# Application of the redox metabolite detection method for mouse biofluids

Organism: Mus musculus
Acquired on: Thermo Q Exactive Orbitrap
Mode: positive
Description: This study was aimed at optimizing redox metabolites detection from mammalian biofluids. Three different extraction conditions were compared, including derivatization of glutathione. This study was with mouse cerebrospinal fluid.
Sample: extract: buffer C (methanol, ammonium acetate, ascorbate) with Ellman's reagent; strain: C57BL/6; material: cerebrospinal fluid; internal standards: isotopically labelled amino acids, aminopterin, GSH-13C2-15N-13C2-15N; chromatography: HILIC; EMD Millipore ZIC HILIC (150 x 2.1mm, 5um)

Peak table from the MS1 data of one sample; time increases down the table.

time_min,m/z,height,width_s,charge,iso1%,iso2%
11.89,244.023,6.0e4,11,-,-,-
11.89,224.979,4.8e4,13,-,-,-
11.89,167.107,3.6e4,149,-,-,-
11.89,284.869,3.3e4,13,-,-,-
11.89,252.159,3.1e4,20,-,-,-
11.89,421.321,2.9e4,59,-,-,-
11.89,364.136,2.6e4,46,-,-,-
11.89,253.179,2.6e4,26,-,-,-
11.89,278.861,2.6e4,9,-,-,-
11.89,332.999,2.2e4,9,-,-,-
11.89,262.897,2.0e4,9,-,-,-
11.89,127.112,2.0e4,9,-,-,-
11.93,218.974,4.3e4,20,-,-,-
11.93,202.997,4.1e4,18,-,-,-
11.93,180.894,3.8e4,20,-,-,-
11.93,198.001,2.9e4,13,-,-,-
11.93,122.006,2.6e4,15,-,-,-
11.93,183.965,2.5e4,13,-,-,-
11.93,614.482,2.3e4,20,-,-,-
11.97,181.090,4.6e4,52,-,-,-
11.97,138.091,3.0e4,15,-,-,-
11.97,174.040,2.6e4,13,-,-,-
11.97,237.169,2.4e4,9,-,-,-
11.97,109.101,2.4e4,39,-,-,-
11.97,308.279,2.4e4,9,-,-,-
12.00,568.032,6.1e4,17,-,-,-
12.00,202.922,3.3e4,17,-,-,-
12.00,385.895,3.0e4,13,-,-,-
12.04,126.055,5.9e4,81,-,-,-
12.04,164.103,5.9e4,20,-,-,-
12.04,177.039,4.4e4,11,-,-,-
12.04,526.431,4.0e4,61,-,-,-
12.04,166.071,3.7e4,13,-,-,-
12.04,190.050,3.2e4,11,-,-,-
12.04,278.012,3.1e4,28,-,-,-
12.04,274.040,2.8e4,11,-,-,-
12.04,225.196,2.8e4,24,-,-,-
12.04,280.162,2.1e4,9,-,-,-
12.08,144.065,6.6e4,92,-,-,-
12.08,221.003,4.9e4,24,-,-,-
